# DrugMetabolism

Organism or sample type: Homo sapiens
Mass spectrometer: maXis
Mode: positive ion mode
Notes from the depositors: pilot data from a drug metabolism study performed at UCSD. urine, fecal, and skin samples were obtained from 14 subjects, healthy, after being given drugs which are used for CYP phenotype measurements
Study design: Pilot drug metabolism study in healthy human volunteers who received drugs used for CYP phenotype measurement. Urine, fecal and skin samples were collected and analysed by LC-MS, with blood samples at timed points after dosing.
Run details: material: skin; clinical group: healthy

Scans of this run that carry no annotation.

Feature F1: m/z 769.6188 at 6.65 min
#MZ	rel_int (%)
99.0761	2
117.0858	3
137.1022	2
164.9794	2
166.1296	2
175.1383	2
204.1511	1
215.1333	2
221.1399	2
233.1557	2
244.1603	3
279.1980	1
283.2629	2
309.2808	7
429.3670	1
447.3034	2
537.0325	2
620.4303	1
744.9421	2
765.5619	2
765.6364	1
766.5818	3
766.6721	3
767.5378	3
767.6036	15
767.7149	2
767.8239	1
769.6174	100

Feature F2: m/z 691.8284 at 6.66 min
#MZ	rel_int (%)
87.0362	20
101.0938	22
108.0816	47
115.0703	38
117.0855	100
137.1028	63
157.1004	27
157.1174	28
159.1382	25
166.1227	51
173.1120	24
175.1291	99
186.1216	21
195.1492	69
195.8034	41
215.1467	81
224.1688	23
233.1722	69
243.1698	19
244.1671	36
262.1990	20
291.2082	37
302.2197	20
317.8894	24
389.2516	24
447.2919	21
505.3349	42
679.4623	28

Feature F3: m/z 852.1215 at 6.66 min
#MZ	rel_int (%)
87.0392	23
99.0750	26
101.0904	26
108.0795	43
115.0688	48
117.0860	79
137.1029	53
157.1181	66
159.1348	40
166.1230	33
173.1162	26
175.1287	100
195.1483	46
204.1495	73
233.1715	97
251.1849	19
262.1963	48
283.2650	24
291.2177	42
320.2385	34
320.7398	18
349.2581	16
367.2661	32
425.3108	15
475.2797	20
541.3901	27
657.5043	20
848.6565	16

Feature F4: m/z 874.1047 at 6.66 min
#MZ	rel_int (%)
87.0396	7
99.0724	3
115.0701	5
157.0978	5
157.1190	10
164.1418	3
175.1272	4
186.1185	4
186.1359	4
197.1120	4
207.1203	3
273.1560	3
273.1889	3
302.2076	4
309.2759	22
331.2259	3
447.3055	4
621.4111	4
679.4556	3
817.6636	3
863.0999	4
871.1233	8
871.6279	10
871.6778	4
872.0800	7
872.1243	6
872.5952	31
874.1027	100

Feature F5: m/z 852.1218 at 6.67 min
#MZ	rel_int (%)
87.0379	15
99.0757	13
101.0919	20
108.0805	33
115.0699	49
117.0865	71
118.0912	9
137.1016	32
157.1193	38
159.1364	12
166.1263	30
175.1291	90
195.1457	17
204.1527	43
224.1682	14
231.1525	13
233.1737	100
253.1891	13
262.1938	56
283.2583	10
291.2137	57
291.7201	20
292.2176	12
320.2369	24
349.2593	31
407.2982	22
541.3984	10
599.4335	11

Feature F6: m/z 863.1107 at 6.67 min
#MZ	rel_int (%)
99.0746	44
117.0862	54
157.1206	36
175.1277	34
177.1158	22
185.1153	33
186.1192	32
206.1373	27
214.1344	31
215.1471	35
233.1722	63
243.1596	23
244.1651	100
273.1885	32
302.2054	65
302.7072	24
331.2254	30
389.2495	51
503.3210	22
505.3293	26
561.3572	22
563.3808	30
564.3674	23
679.4620	25
737.5082	21
859.0815	72
859.5809	38
860.0764	21

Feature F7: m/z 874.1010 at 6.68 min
#MZ	rel_int (%)
117.0842	5
157.1023	5
175.1314	4
186.1213	7
233.1716	3
233.1994	3
291.2172	4
294.9901	3
309.2780	8
310.2909	3
337.0979	3
429.2791	3
447.3071	4
458.3474	3
563.3813	3
640.9495	3
644.5718	5
679.4504	3
737.5023	5
871.0918	4
871.1440	3
871.6207	8
871.6614	7
872.1304	5
872.2511	3
872.5421	4
872.5981	28
874.1057	100

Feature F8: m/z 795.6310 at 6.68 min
#MZ	rel_int (%)
101.0922	4
115.0662	5
135.0627	2
164.1590	2
233.1763	3
267.1734	4
271.2234	2
283.2429	2
309.2750	4
321.2495	2
325.2192	4
349.2664	2
367.3364	2
388.2356	2
389.2817	3
395.3681	2
409.2672	2
467.3138	4
524.3535	4
545.8755	3
584.4206	2
621.4106	2
723.6609	2
791.7806	2
793.5532	4
793.6243	3
794.0269	3
795.6340	100

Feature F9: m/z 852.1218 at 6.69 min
#MZ	rel_int (%)
87.0379	18
99.0740	25
101.0900	32
108.0812	45
115.0700	29
117.0872	85
137.1025	56
146.1087	11
157.1195	29
166.1250	37
173.1143	11
175.1307	74
195.1476	29
204.1509	29
215.1584	20
224.1681	12
231.1561	11
233.1726	100
262.1936	63
291.2179	58
291.7157	11
292.2229	16
309.2229	11
320.2382	19
349.2588	20
407.2997	10
425.3126	15
541.3951	12

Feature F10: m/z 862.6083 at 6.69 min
#MZ	rel_int (%)
87.0360	26
99.0726	34
101.0899	28
115.0700	42
175.1284	61
185.1128	36
186.1217	66
215.1427	36
233.1726	57
244.1656	62
273.1835	62
293.2015	25
302.2122	46
331.2230	54
389.2642	52
445.2806	28
447.2938	38
505.3385	58
563.3738	53
621.4235	54
679.4606	34
680.4741	32
737.5019	37
738.5064	27
795.5356	26
858.5728	64
859.0784	100
859.5858	46

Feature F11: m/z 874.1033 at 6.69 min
#MZ	rel_int (%)
87.0397	1
117.0866	4
151.1045	1
157.1015	2
175.1290	3
215.1416	2
273.1837	3
291.2070	2
302.2081	2
309.2782	3
428.8314	1
447.2924	3
621.4135	2
679.4365	1
737.5031	2
772.4890	2
795.5446	3
853.6004	1
854.5870	3
870.6190	3
871.1227	9
871.2039	2
871.5101	2
871.6105	6
871.6816	4
872.1307	6
872.5984	19
874.1019	100

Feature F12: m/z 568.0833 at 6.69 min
#MZ	rel_int (%)
87.0376	28
99.0768	15
108.0802	81
117.0860	67
137.1053	18
146.1066	10
155.1057	10
157.1207	20
166.1210	8
175.1292	46
204.1501	13
233.1683	22
251.1785	10
282.2918	9
289.2056	11
291.2150	21
299.3121	13
309.2253	11
309.2484	16
310.3047	10
312.2654	13
337.1039	8
390.3754	8
485.3832	100
486.3849	25
487.3794	13
566.4787	14
566.5679	9

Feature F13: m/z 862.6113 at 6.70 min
#MZ	rel_int (%)
99.0754	69
101.0922	61
115.0711	30
117.0870	86
157.0993	37
175.1302	90
186.1190	100
214.1350	31
215.1434	89
233.1745	66
244.1642	97
273.1842	92
302.2069	88
302.7064	33
331.2249	53
360.2518	56
389.2591	43
447.2944	53
505.3378	69
563.3695	39
621.4153	72
679.4624	46
737.4991	50
795.5416	39
853.5640	28
858.5804	40
859.0819	89
859.5875	46

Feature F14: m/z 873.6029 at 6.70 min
#MZ	rel_int (%)
115.0701	2
157.1155	3
175.1286	3
177.1275	2
215.0819	1
215.1428	3
244.1618	4
294.9059	1
302.6872	1
309.2812	5
337.1075	2
505.3416	3
506.3348	1
563.3712	4
621.4215	4
679.4550	2
680.5070	1
737.4954	2
738.5061	1
795.5387	2
796.5560	2
869.6602	2
870.1267	1
870.6332	2
871.1204	8
871.6224	8
871.6865	3
873.6028	100

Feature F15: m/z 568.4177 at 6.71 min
#MZ	rel_int (%)
101.0872	13
108.0803	79
115.0697	26
117.0666	11
117.0864	74
137.1043	13
157.1187	15
166.1215	9
171.0736	9
173.1093	13
175.1304	100
176.1366	11
233.1728	15
281.3013	11
282.2787	9
283.2833	16
291.2137	11
310.3181	18
314.3071	9
349.2586	9
411.3649	48
423.3716	10
483.3550	14
485.2758	9
485.3820	75
486.3884	30
487.4044	11
566.5688	17

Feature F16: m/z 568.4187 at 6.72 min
#MZ	rel_int (%)
77.0544	8
87.0396	18
99.0741	22
101.0910	12
108.0800	100
115.0690	14
117.0858	96
137.1032	27
138.1009	6
154.1206	6
157.1184	12
166.1252	31
169.0965	8
175.1272	32
195.1470	21
224.1665	6
233.1746	25
291.2178	12
304.1192	6
309.2367	12
310.3073	7
328.6837	6
411.3660	90
412.3718	14
485.3835	46
486.3857	42
541.4137	7
565.5720	21

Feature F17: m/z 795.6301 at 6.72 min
#MZ	rel_int (%)
101.0901	2
115.0731	1
117.0850	4
133.0813	3
157.1193	2
227.1942	2
228.2036	2
233.1738	1
249.1223	2
283.2652	5
306.2109	2
309.2831	2
310.2836	4
331.2166	1
409.2707	2
425.7607	1
438.2875	3
438.7867	1
537.4818	1
554.8726	1
574.9256	1
791.6782	5
792.4327	1
793.2211	1
793.5467	2
793.6112	1
794.0521	1
795.6334	100

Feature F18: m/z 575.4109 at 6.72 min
#MZ	rel_int (%)
87.0360	15
108.0802	100
115.0695	20
117.0866	26
127.0530	13
137.1004	38
166.1302	22
175.1308	41
186.1251	10
187.0980	11
195.8003	10
215.1504	36
224.1616	12
273.1680	10
304.2180	10
324.3089	10
337.0949	12
389.2432	13
411.3631	49
412.3655	80
413.3717	17
425.7423	13
447.2901	22
505.3344	15
557.4844	16
572.0368	10
573.4270	15
575.4149	34

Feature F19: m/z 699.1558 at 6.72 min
#MZ	rel_int (%)
115.0696	48
117.0876	41
175.1315	70
186.1218	100
233.1770	51
244.1605	37
247.8278	34
255.1544	32
267.1837	45
283.2615	81
286.8585	35
291.2129	36
305.8799	39
306.2025	65
322.2015	36
380.2440	53
409.2651	75
438.2921	35
447.3016	36
467.3060	48
496.3196	36
505.3312	32
525.8525	36
554.3756	34
563.3853	32
679.4612	31
696.4772	39
697.4766	43

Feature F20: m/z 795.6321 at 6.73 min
#MZ	rel_int (%)
87.0362	2
99.0764	1
117.0759	1
157.0987	2
157.1203	2
195.1411	2
227.1952	2
233.1721	1
264.1751	1
283.2702	2
309.2814	4
310.2732	2
325.2312	2
331.2223	2
349.2550	1
400.2563	1
438.2839	2
467.3167	1
467.8179	3
525.3513	2
583.8945	1
680.4711	2
725.4631	1
749.5110	1
791.6997	2
792.6870	2
793.5507	2
795.6329	100

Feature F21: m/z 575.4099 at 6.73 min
#MZ	rel_int (%)
97.0492	12
99.0719	26
101.0888	13
108.0798	44
115.0697	29
117.0869	33
157.0943	21
166.1256	26
175.1359	16
186.1223	31
195.1453	31
196.1340	19
215.1412	19
224.1688	25
233.1765	22
244.1656	18
252.1906	13
261.0994	12
262.1891	17
337.1128	22
338.0921	14
340.7323	17
365.1304	15
411.3563	29
412.3670	100
447.2893	14
505.3304	20
573.4362	24

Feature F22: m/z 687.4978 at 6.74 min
#MZ	rel_int (%)
87.0376	11
99.0741	21
101.0903	13
108.0815	53
115.0695	32
115.1056	5
117.0871	100
133.0807	6
137.1040	40
157.1193	27
159.1301	7
166.1248	33
173.1522	18
175.1296	66
176.1325	8
185.1301	6
186.1210	7
195.1478	8
204.1534	9
215.1449	6
233.1730	40
291.2110	14
317.8929	6
367.2699	9
425.3074	5
483.3548	8
679.4553	6
685.4308	9

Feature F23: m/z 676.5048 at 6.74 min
#MZ	rel_int (%)
101.0866	2
108.0799	7
115.0678	4
115.1071	7
116.1073	3
117.0854	11
118.0883	2
137.1013	4
166.1243	2
173.1144	2
173.1496	10
174.1550	4
175.1300	16
176.1367	3
177.1390	2
233.1734	13
234.1764	3
291.2178	5
337.1047	51
338.1083	9
365.1359	100
366.1411	12
367.1436	4
407.3091	2
407.3724	2
465.3390	2
543.6857	2
674.5043	2

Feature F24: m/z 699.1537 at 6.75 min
#MZ	rel_int (%)
99.0726	35
117.0865	93
175.1284	40
186.1211	48
204.0918	33
233.1800	88
248.1622	52
273.1863	38
283.2632	68
305.8621	44
325.2159	39
389.2622	58
409.2630	64
438.2881	64
438.7888	100
467.3116	76
467.8106	62
487.3362	37
496.3262	50
525.3549	32
563.3790	53
583.3959	38
617.4581	50
641.4301	45
661.4565	33
679.4384	34
696.9999	33
697.5553	40

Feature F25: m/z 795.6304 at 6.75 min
#MZ	rel_int (%)
108.0823	1
115.0700	2
117.0850	3
154.0528	1
186.1183	1
227.1959	5
283.0739	1
291.2226	1
305.8617	1
309.2824	3
310.2853	2
337.1021	2
342.9199	1
438.7845	3
467.3112	2
496.3338	2
497.3243	2
505.3722	2
525.8472	1
545.8644	1
757.5210	1
791.6471	2
791.6921	1
792.6970	2
793.5466	2
793.6140	2
793.6977	2
795.6335	100

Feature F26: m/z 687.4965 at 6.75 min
#MZ	rel_int (%)
87.0375	13
99.0755	24
101.0898	17
108.0805	65
115.0712	24
117.0860	100
137.1030	33
157.1167	20
159.1363	7
166.1248	26
173.1535	10
175.1299	77
185.1293	7
186.1221	8
195.1456	20
204.1511	9
215.1467	10
224.1685	6
231.1951	7
233.1731	54
234.1771	10
243.1737	11
291.2136	14
292.2146	7
349.2571	14
367.2684	10
407.2969	7
447.2881	8

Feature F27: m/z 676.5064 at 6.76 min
#MZ	rel_int (%)
99.0734	3
108.0796	5
115.0705	3
115.1075	24
117.0863	28
118.0915	4
157.1269	3
158.9806	2
173.1184	2
173.1487	19
175.1305	16
176.1382	2
204.1533	2
233.1732	11
234.1757	3
235.2550	2
273.1995	3
283.2632	2
291.2186	2
337.1031	63
338.1083	9
363.2479	2
365.1353	100
366.1395	24
407.2925	3
419.2314	2
439.3396	2
483.3578	2

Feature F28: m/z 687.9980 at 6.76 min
#MZ	rel_int (%)
81.0262	9
87.0394	25
99.0754	27
101.0899	13
108.0814	100
115.0705	32
115.1071	16
117.0856	85
118.0865	8
137.1031	42
157.1188	21
166.1263	27
173.1517	18
175.1297	70
176.1312	8
195.1445	20
214.1562	11
215.1612	10
233.1723	48
234.1741	7
243.1729	10
262.1940	9
291.2139	20
349.2617	9
425.3101	8
447.2916	10
505.3334	8
621.4228	9

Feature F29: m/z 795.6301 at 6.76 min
#MZ	rel_int (%)
89.0532	1
99.0733	2
117.0848	2
175.1308	3
186.1211	2
215.1435	1
227.1981	7
248.1619	1
263.1969	1
287.1940	1
291.2158	1
305.8705	3
309.2770	3
310.2813	5
334.2116	1
349.2621	1
351.2580	1
377.7664	2
380.2484	1
409.2625	1
467.3091	2
505.3463	1
583.9123	1
791.6207	1
791.6823	3
792.6845	3
793.6558	2
795.6314	100

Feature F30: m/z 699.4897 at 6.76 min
#MZ	rel_int (%)
101.0896	31
115.0718	22
117.0873	63
175.1346	48
186.1204	35
215.1412	21
233.1727	33
244.1608	34
248.1555	26
267.1729	28
273.1868	25
283.2640	26
291.2145	26
371.2307	23
380.7520	21
438.2947	23
438.7982	30
447.2952	31
467.3112	56
467.8070	32
496.3282	46
505.3376	23
554.8764	25
612.4160	21
617.4607	100
618.4775	23
679.4672	30
699.4910	96

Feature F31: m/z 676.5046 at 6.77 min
#MZ	rel_int (%)
99.0727	2
101.0912	4
115.0690	4
115.1065	17
116.1087	4
117.0861	24
133.0847	2
137.1021	4
157.1262	2
159.1310	2
173.1514	18
174.1557	2
175.1296	23
176.1379	2
231.1879	3
233.1732	12
255.1576	2
291.2161	7
337.1035	44
338.1092	6
339.1116	2
349.2603	3
365.1355	100
366.1401	20
367.1464	5
407.2941	2
523.3790	2
595.4807	4

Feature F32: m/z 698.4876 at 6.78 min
#MZ	rel_int (%)
108.0798	9
117.0895	8
157.1002	5
166.1257	5
175.1324	6
186.1212	12
244.1656	11
247.8274	14
267.1783	10
283.2656	7
286.8652	6
380.7606	7
389.2535	8
408.7562	5
409.2645	16
438.2887	9
447.3027	8
467.2991	9
467.8104	8
496.3355	8
496.8323	7
617.4603	29
618.4740	9
621.4179	5
679.4561	5
696.0037	13
696.5028	7
698.4869	100

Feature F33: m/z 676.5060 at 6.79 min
#MZ	rel_int (%)
87.0374	4
99.0722	3
101.0920	2
108.0801	4
115.0711	5
115.1079	14
117.0864	24
118.0939	3
137.1019	2
146.1091	2
157.1173	2
173.1510	13
174.1500	6
175.1300	17
176.1331	3
231.1929	4
233.1735	11
291.2138	4
333.2091	2
337.1038	46
338.1072	7
349.2639	2
365.1356	100
366.1402	15
408.3118	2
465.3496	2
484.3449	2
595.4766	2

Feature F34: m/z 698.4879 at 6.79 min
#MZ	rel_int (%)
99.0758	8
101.0910	7
115.1000	6
117.0864	13
173.1524	11
175.1303	7
247.8273	18
267.1770	8
273.1862	10
286.8578	7
301.2140	6
302.2094	8
313.1954	6
337.0981	5
380.2452	8
409.2690	16
438.2858	8
447.2858	7
467.3134	12
496.3241	12
505.3371	6
583.4026	10
617.4592	17
618.4655	6
621.4194	12
696.0157	13
696.5029	11
698.4898	100

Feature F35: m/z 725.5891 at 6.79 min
#MZ	rel_int (%)
83.0787	2
100.0763	2
108.0818	2
117.0875	4
186.1227	3
220.1990	2
228.9447	2
233.1808	2
309.2801	11
367.1500	3
382.1499	2
383.1396	2
439.2012	2
466.2785	3
496.2785	2
497.2704	2
551.3301	3
552.3162	2
573.4822	2
607.3890	2
608.3884	2
663.4559	9
664.4484	6
685.4286	5
686.6915	2
722.6680	3
723.5672	2
725.5914	100

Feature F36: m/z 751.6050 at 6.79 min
#MZ	rel_int (%)
108.0819	11
117.0868	17
137.1027	15
157.1152	5
159.1321	8
166.1201	5
175.1284	26
195.7968	5
196.1438	5
215.1394	12
227.2000	8
233.1741	28
235.1637	5
244.1597	10
264.1782	6
273.1891	7
283.2588	6
291.2163	6
293.1992	6
318.2341	5
320.2346	5
411.3666	6
563.3804	8
679.4543	5
680.4623	8
737.4924	5
738.5123	5
751.6058	100

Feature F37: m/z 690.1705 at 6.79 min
#MZ	rel_int (%)
81.0253	37
87.0376	32
99.0753	27
108.0813	86
115.0687	36
115.1064	25
117.0869	100
137.1026	70
157.1188	22
166.1239	43
173.1492	35
175.1311	52
177.1180	24
185.1333	40
186.1166	22
195.1477	70
195.8000	27
214.1535	56
215.1504	33
227.2001	43
233.1744	63
235.1644	28
273.1857	23
429.2885	33
447.2955	34
487.3231	32
505.3392	30
563.3782	36

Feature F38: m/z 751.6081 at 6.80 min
#MZ	rel_int (%)
108.0812	9
115.0705	4
117.0860	18
137.1022	12
157.1189	5
166.1245	13
175.1317	12
186.1203	8
195.1465	6
195.8029	4
215.1504	5
224.1651	8
227.1953	7
233.1726	10
235.1561	4
244.1640	6
273.1895	6
279.1954	5
284.2679	4
331.2172	6
389.2487	6
409.2648	4
447.3024	5
485.3548	4
505.3287	4
621.4116	4
737.4945	5
751.6081	100

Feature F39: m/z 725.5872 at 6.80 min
#MZ	rel_int (%)
117.0866	7
155.1016	2
175.1269	2
195.1445	3
233.1709	3
264.1815	2
283.2622	4
309.2810	8
318.1017	2
337.8528	2
365.1383	2
411.3671	2
412.3766	2
456.2975	2
495.2728	4
500.2188	2
551.3298	7
552.3449	3
607.3817	7
663.4559	12
664.4601	5
665.4437	2
685.4302	3
686.4347	2
722.5672	5
723.4125	2
723.5834	4
725.5883	100

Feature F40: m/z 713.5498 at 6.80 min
#MZ	rel_int (%)
89.0573	5
99.0786	9
117.0875	6
175.1289	20
197.1130	5
204.1466	5
214.1526	5
233.1722	13
291.2161	15
296.2375	5
305.8756	5
330.2483	5
338.1213	7
351.2353	7
356.8958	6
366.1332	5
369.1248	5
389.1895	6
517.4239	5
563.3689	7
621.4105	6
680.4637	5
710.1255	9
710.4610	5
710.6105	7
711.1334	11
711.6134	5
713.5543	100

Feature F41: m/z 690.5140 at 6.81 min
#MZ	rel_int (%)
81.0245	31
87.0382	28
99.0753	21
108.0798	77
115.1093	15
117.0860	100
137.1021	30
157.1174	20
166.1262	35
173.1494	22
175.1288	66
186.1223	38
195.1481	23
195.8024	36
206.1379	20
214.1548	43
215.1496	74
224.1676	22
227.2017	14
233.1747	41
235.1609	18
244.1635	22
272.1971	15
273.1882	37
291.2140	15
447.2949	41
621.4253	17
679.4583	21

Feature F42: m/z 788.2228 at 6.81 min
#MZ	rel_int (%)
87.0383	14
99.0731	16
137.0995	20
157.1178	28
166.1253	52
175.1306	31
185.1151	13
195.1451	13
215.1551	19
233.1719	36
244.1654	13
291.2209	15
309.2791	100
310.2821	18
331.2446	14
337.2341	23
353.3087	13
371.2429	11
407.3034	13
445.2386	14
505.3537	13
544.3865	13
679.4749	11
680.4570	14
705.5135	19
784.5802	14
785.5596	14
786.5520	15

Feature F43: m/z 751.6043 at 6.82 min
#MZ	rel_int (%)
99.0742	5
101.0893	5
108.0807	6
115.0708	7
117.0871	17
157.0989	3
157.1210	5
166.1246	6
175.1292	14
186.1185	5
195.1455	5
195.8019	4
215.1436	4
224.1642	6
233.1728	9
253.8445	3
273.1859	7
283.2602	4
291.2155	5
427.2969	3
447.2870	3
456.3182	6
505.3284	6
563.3713	4
621.4158	4
737.4848	3
749.5096	4
751.6040	100

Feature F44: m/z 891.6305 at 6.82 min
#MZ	rel_int (%)
99.0730	18
175.1279	15
186.1234	28
221.0872	24
223.0632	15
225.0535	15
244.1625	19
285.0090	23
297.0754	23
299.0622	32
301.2079	22
302.2033	15
331.7248	38
355.0658	100
356.0645	24
359.0272	28
371.0965	36
415.0314	17
445.1267	23
447.2984	18
503.1056	20
563.3660	20
564.3776	17
622.4339	19
737.5033	19
888.0950	35
888.6038	33
889.6455	19

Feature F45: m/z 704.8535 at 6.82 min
#MZ	rel_int (%)
99.0762	8
108.0829	12
115.0701	13
117.0862	21
137.1015	5
157.1169	5
166.1271	7
173.1095	5
175.1287	22
193.7721	7
195.1466	5
213.7817	6
227.2002	11
233.1375	5
233.1715	7
248.1674	6
251.8147	7
283.2601	61
344.9001	8
357.2019	6
365.1366	100
366.1425	25
438.2896	5
465.3507	7
495.8239	5
585.9985	5
666.5538	5
701.5000	17

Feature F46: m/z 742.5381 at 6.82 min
#MZ	rel_int (%)
87.0360	21
99.0749	11
108.0825	38
115.0696	22
116.0750	16
117.0867	100
118.0891	16
137.1032	41
157.1215	44
159.1392	10
166.1266	25
173.1109	10
175.1282	86
176.1315	12
195.1455	17
204.1541	38
231.1611	10
233.1768	65
251.1811	11
262.1951	15
291.2132	12
309.2757	17
349.2580	12
425.3053	10
661.4828	44
663.4961	17
715.5107	13
741.0228	11

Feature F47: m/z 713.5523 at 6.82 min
#MZ	rel_int (%)
99.0747	12
101.0897	7
108.0813	10
109.0975	5
117.0849	11
137.1045	6
157.1013	7
157.1219	11
175.1335	9
177.1066	6
224.1311	6
233.1729	19
244.1649	13
262.1334	6
302.2099	7
302.7157	7
318.2300	5
447.2861	8
505.3461	7
621.4089	14
679.4728	15
698.3839	6
710.4696	17
710.6007	11
711.1118	8
711.4511	8
711.5958	6
713.5519	100

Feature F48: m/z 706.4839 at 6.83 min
#MZ	rel_int (%)
99.0742	11
108.0812	7
117.0868	25
133.0775	4
166.1223	7
173.1514	4
175.1288	12
186.1214	7
215.1475	6
227.1995	10
232.1116	5
233.1301	5
233.1714	12
273.1838	5
283.2636	20
291.2182	8
292.2095	5
328.1808	4
365.1369	100
366.1407	25
367.2758	5
380.2505	4
409.2715	6
467.3090	4
600.4451	4
699.1677	5
704.5269	6
706.4827	59

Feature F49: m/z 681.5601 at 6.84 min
#MZ	rel_int (%)
87.0380	3
99.0750	5
101.0930	3
108.0800	10
115.0718	7
117.0854	23
118.0905	3
137.1021	8
157.1150	5
159.1326	4
166.1238	7
175.1303	16
195.1435	4
204.1481	5
215.1609	2
224.1686	3
233.1735	14
291.2157	9
337.1046	48
338.1070	11
347.2437	2
365.1362	100
366.1380	19
367.1377	5
425.3090	2
541.4001	2
679.5513	3
681.5611	12

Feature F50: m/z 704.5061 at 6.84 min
#MZ	rel_int (%)
87.0375	8
99.0825	4
108.0819	10
115.0737	9
117.0859	16
137.1030	11
173.1500	4
175.1296	14
193.7724	9
213.1386	3
227.1987	9
233.1784	5
261.1446	4
283.2623	46
284.2663	7
291.2235	7
330.2579	3
365.1364	100
366.1371	20
367.1443	3
383.2720	6
387.2180	5
503.3088	6
561.3594	4
701.4866	5
702.4897	4
702.5444	4
704.5056	5

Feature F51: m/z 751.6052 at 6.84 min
#MZ	rel_int (%)
108.0807	7
115.0774	3
117.0858	10
137.1003	4
157.1190	3
166.1283	4
175.1310	7
176.1293	3
177.1151	3
186.1185	7
195.8025	3
215.1444	4
224.1676	2
227.1960	3
233.1779	4
244.1612	3
283.2630	3
291.2268	2
293.7068	3
309.2671	2
310.2814	3
337.2441	3
398.2729	4
621.4175	3
679.4680	4
737.4962	2
749.5413	2
751.6071	100
